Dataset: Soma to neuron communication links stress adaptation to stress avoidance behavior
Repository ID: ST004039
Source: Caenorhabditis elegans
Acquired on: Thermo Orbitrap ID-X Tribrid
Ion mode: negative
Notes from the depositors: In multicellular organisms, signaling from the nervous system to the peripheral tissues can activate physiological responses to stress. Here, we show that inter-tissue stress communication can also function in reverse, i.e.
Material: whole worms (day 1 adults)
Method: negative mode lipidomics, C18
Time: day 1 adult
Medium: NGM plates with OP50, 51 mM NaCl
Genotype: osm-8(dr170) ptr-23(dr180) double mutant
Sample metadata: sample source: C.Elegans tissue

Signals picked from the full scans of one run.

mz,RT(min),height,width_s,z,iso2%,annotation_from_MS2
716.5590,16.98,1.6e6,8,1,11,
756.5902,17.00,3.7e6,8,1,13,
682.5984,17.00,1.4e6,8,1,-,C41H80NO6-
907.7107,17.00,8.1e5,9,1,17,
622.5773,17.00,4.7e5,6,-,-,C39H76NO4-
822.6007,17.00,4.4e5,6,1,-,PE 42:4; C47H86NO8P [M-H]-
679.5511,17.03,1.4e6,11,1,-,
773.6166,17.05,8.4e5,8,1,12,C43H87N2O7P [M-H]-
640.5881,17.05,5.2e5,8,1,-,
703.5511,17.11,1.1e6,8,1,-,
653.5357,17.11,5.5e5,11,1,-,
859.6899,17.11,5.1e5,8,-,-,C48H96N2O8P-
423.4203,17.13,1.7e6,8,1,-,
772.5850,17.16,4.9e6,6,1,13,
766.3756,17.16,1.5e6,6,1,-,
769.3502,17.16,1.3e6,6,1,-,
742.5746,17.18,9.6e6,8,1,-,
652.5880,17.18,7.5e6,6,1,10,
872.6815,17.18,3.0e6,6,1,18,C49H94NO11-
718.5746,17.18,1.6e6,6,1,14,
655.5625,17.18,8.0e5,6,-,-,
810.6003,17.18,5.2e5,8,1,-,PE 41:3; C46H86NO8P [M-H]-
824.5776,17.18,4.6e5,8,1,-,
685.5411,17.18,4.1e5,6,-,-,
682.5984,17.21,9.0e7,8,1,9,C41H80NO6-
622.5772,17.21,2.5e7,8,1,9,C39H76NO4-
1306.1829,17.21,2.0e6,5,1,53,
685.6172,17.21,1.1e6,9,-,-,
1366.1593,17.21,9.4e5,6,1,50,
668.5827,17.21,7.0e5,8,1,-,C40H78NO6-
768.6345,17.21,6.3e5,9,1,-,
796.6291,17.21,4.2e5,11,1,-,
698.5928,17.21,4.1e5,8,1,-,C41H80NO7-
723.6134,17.23,2.3e7,6,1,13,C44H83O7-
685.5727,17.23,1.2e7,8,1,10,
782.5594,17.23,3.5e6,8,1,16,
658.5541,17.23,2.7e6,8,1,30,
1347.1981,17.23,2.4e6,6,1,58,
764.6011,17.23,1.6e6,8,1,-,
744.6136,17.23,1.5e6,8,1,14,
889.6999,17.23,1.4e6,9,1,-,C49H98N2O9P-
736.5696,17.23,1.1e6,8,1,8,
1246.1610,17.23,6.6e5,6,1,-,
786.6085,17.23,6.3e5,6,1,-,
682.5597,17.23,5.7e5,8,1,-,
772.5368,17.23,4.6e5,6,1,-,
727.5720,17.26,2.9e6,11,1,12,
805.6161,17.26,6.0e5,8,1,-,
714.6246,17.31,4.1e6,8,1,12,C42H84NO7-
859.6896,17.31,2.3e6,8,1,16,C48H96N2O8P-
654.6036,17.31,1.7e6,8,1,10,
904.7079,17.31,4.7e5,6,1,-,C50H98NO12-
755.6397,17.33,1.0e7,8,1,13,
717.5990,17.33,8.3e5,8,1,-,
753.6238,17.33,6.0e5,5,1,-,
741.6610,17.33,5.9e5,6,1,-,
423.4203,17.36,1.7e6,6,1,-,
527.4465,17.36,1.2e6,8,1,-,
758.6143,17.36,6.1e5,6,1,-,
872.6818,17.38,1.5e7,6,1,17,C49H94NO11-
772.5850,17.38,2.1e6,9,1,14,
812.6600,17.38,2.1e6,6,1,17,
875.6563,17.38,1.5e6,6,1,14,
954.6847,17.38,7.4e5,8,1,21,
848.6373,17.38,6.5e5,6,1,35,
744.5909,17.41,5.8e6,8,1,14,
742.5749,17.41,4.1e6,8,1,-,
652.5880,17.41,4.2e5,6,1,-,
889.6999,17.44,3.0e6,8,1,17,C49H98N2O9P-
798.6007,17.46,1.8e6,8,1,15,
904.7081,17.51,1.2e6,6,1,18,C50H98NO12-
757.6218,17.51,5.8e5,6,1,-,
727.5723,17.56,2.9e6,8,1,10,
921.7263,17.56,7.8e5,8,1,17,
666.6037,17.56,5.3e5,6,1,-,
744.5905,17.59,5.8e6,8,1,13,
696.6140,17.59,3.8e6,6,1,11,C42H82NO6-
679.5511,17.59,1.3e6,11,1,12,
636.5928,17.59,1.0e6,6,1,-,
699.5886,17.59,9.4e5,6,1,11,
826.5932,17.59,6.0e5,8,1,-,
654.6037,17.64,1.8e6,8,1,-,C38H77NO3 [M+CH3COO]-
841.6396,17.64,5.9e5,6,1,-,
728.6403,17.66,2.4e6,8,1,-,C41H83NO5 [M+CH3COO]-
668.6191,17.66,9.5e5,6,1,-,C41H82NO5-
786.6006,17.69,2.8e6,8,1,-,
886.6973,17.71,2.1e6,6,1,17,C50H96NO11-
756.5900,17.71,2.1e6,9,1,-,
684.6142,17.71,7.9e5,6,1,-,
824.6161,17.71,5.9e5,8,1,-,PE 42:3; C47H88NO8P [M-H]-
737.6290,17.71,4.6e5,8,1,-,
666.6037,17.77,3.7e7,8,1,11,
669.5780,17.77,4.7e6,8,1,9,
766.5645,17.77,1.6e6,8,1,16,
606.5819,17.77,1.1e6,8,1,-,C39H76NO3-
728.6191,17.77,9.5e5,6,1,-,
642.5591,17.77,8.3e5,8,1,32,
720.5750,17.77,4.9e5,6,1,-,C41H77F3NO5-
748.6060,17.77,4.8e5,8,1,-,
652.5880,17.77,4.6e5,8,1,-,
696.6139,17.79,2.7e7,6,1,11,C42H82NO6-
636.5927,17.79,7.3e6,6,1,10,
699.5882,17.79,4.3e6,6,1,12,
437.4358,17.79,2.9e6,8,1,-,
796.5750,17.79,1.3e6,6,1,21,
672.5697,17.79,1.1e6,6,1,30,
778.6166,17.79,1.1e6,6,1,-,
758.6288,17.79,8.1e5,6,1,18,
904.7189,17.79,5.6e5,9,-,-,
750.5853,17.79,4.9e5,6,1,-,
694.5702,17.82,6.6e5,11,-,-,
728.6403,17.87,1.8e7,6,1,12,
668.6194,17.87,6.9e6,5,1,12,C41H82NO5-
731.6146,17.87,3.8e6,6,1,13,
828.6013,17.87,1.5e6,6,1,-,
704.5957,17.87,1.2e6,8,1,26,C41H83ClNO5-
810.6431,17.87,8.6e5,6,1,-,
790.6554,17.87,7.3e5,6,1,-,
782.6114,17.87,5.4e5,6,1,16,
886.6973,17.89,3.4e6,8,1,20,C50H96NO11-
786.6006,17.89,2.8e6,8,1,12,
693.5666,17.89,1.4e6,11,-,-,
873.7051,17.89,5.6e5,9,1,19,
826.6756,17.89,4.3e5,8,1,-,C48H93NO9 [M-H]-
758.6060,17.92,1.1e6,9,1,10,
903.7156,17.97,1.8e6,8,1,17,
918.7238,17.99,9.9e5,8,1,19,C51H100NO12-
651.6040,17.99,7.1e5,8,1,11,C40H79N2O4-
710.6298,18.10,2.1e7,8,1,11,C43H84NO6-
650.6085,18.10,5.0e6,8,1,10,C41H80NO4-
713.6041,18.10,3.7e6,8,1,12,
686.5851,18.10,1.3e6,8,1,25,C41H81ClNO4-
680.6191,18.10,1.3e6,8,1,-,C42H82NO5-
810.5907,18.10,1.2e6,6,-,-,
772.6447,18.10,7.7e5,6,1,-,
792.6325,18.10,7.7e5,8,1,-,
627.5564,18.15,3.3e6,6,1,10,
668.6193,18.17,1.2e7,6,1,11,C41H82NO5-
742.6559,18.17,2.4e6,6,1,15,C44H88NO7-
800.6161,18.17,2.4e6,8,1,13,PE 40:1; C45H88NO8P [M-H]-
671.5938,18.17,8.5e5,6,1,-,
681.5666,18.17,7.2e5,9,1,12,
833.6477,18.17,4.7e5,6,1,-,
751.6445,18.20,8.3e6,8,1,15,C46H87O7-
900.7129,18.20,1.0e6,6,-,-,C51H98NO11-
794.4069,18.22,2.6e6,6,1,-,
655.5512,18.22,1.8e6,6,1,-,
797.3815,18.22,1.2e6,6,1,-,
698.6297,18.22,4.3e5,6,-,-,C42H84NO6-
710.6298,18.27,9.4e7,8,1,11,C43H84NO6-
650.6086,18.27,2.2e7,8,1,11,C41H80NO4-
680.6191,18.27,9.8e6,8,1,-,C42H82NO5-
686.5851,18.27,2.3e6,8,1,27,
755.6031,18.27,2.0e6,12,1,11,
1362.2457,18.27,1.8e6,5,1,54,
696.6142,18.27,8.3e5,8,1,-,C42H82NO6-
917.7311,18.27,5.5e5,8,1,17,
713.6041,18.30,1.0e7,8,1,11,
810.5907,18.30,2.7e6,6,1,19,
792.6323,18.30,2.3e6,6,1,13,
772.6449,18.30,1.8e6,8,1,15,
764.6009,18.30,1.2e6,11,1,15,
683.5933,18.30,6.9e5,6,1,-,
796.6662,18.30,5.0e5,6,1,-,
800.5683,18.30,4.4e5,6,1,-,
710.6621,18.30,4.2e5,6,-,-,
783.6709,18.32,1.7e6,6,1,17,
742.6558,18.35,5.3e6,6,1,13,C44H88NO7-
900.7131,18.35,2.1e6,8,1,17,C51H98NO11-
682.6346,18.35,1.9e6,6,1,12,
745.6304,18.38,1.1e6,6,1,-,
842.6170,18.38,4.4e5,6,1,-,
724.6455,18.55,2.3e7,6,1,12,C44H86NO6-
664.6241,18.55,5.1e6,6,1,11,C42H82NO4-
755.6032,18.55,3.1e6,8,1,13,
451.4516,18.55,1.8e6,6,1,-,
795.6285,18.55,8.5e5,8,1,-,
694.6348,18.58,5.6e6,6,1,-,C43H84NO5-
727.6199,18.58,2.2e6,8,1,11,
700.6009,18.58,8.1e5,8,1,31,
824.6065,18.58,7.3e5,6,1,-,
806.6481,18.58,5.3e5,6,1,-,
786.6604,18.58,4.8e5,8,1,-,
697.6093,18.58,4.4e5,6,-,-,
797.6512,18.60,5.2e5,5,1,-,
756.6712,18.63,1.7e6,6,1,-,C45H90NO7-
914.7289,18.63,5.0e5,6,1,-,C50H97NO9 [M+CH3COO]-
682.6349,18.66,2.2e6,6,1,11,C42H84NO5-
712.6455,18.68,1.1e6,6,1,-,
724.6453,18.73,2.1e7,6,1,11,C44H86NO6-
664.6241,18.73,4.4e6,6,1,12,C42H82NO4-
727.6197,18.73,3.4e6,6,1,12,
824.6065,18.73,1.2e6,6,1,15,
700.6007,18.73,1.1e6,6,1,35,
806.6479,18.73,9.2e5,6,1,-,
786.6604,18.73,6.4e5,6,1,-,
694.6348,18.76,1.9e7,6,1,10,C43H84NO5-
697.6093,18.76,2.0e6,8,1,13,
794.5959,18.76,7.6e5,6,1,17,
670.5905,18.76,4.4e5,11,1,35,
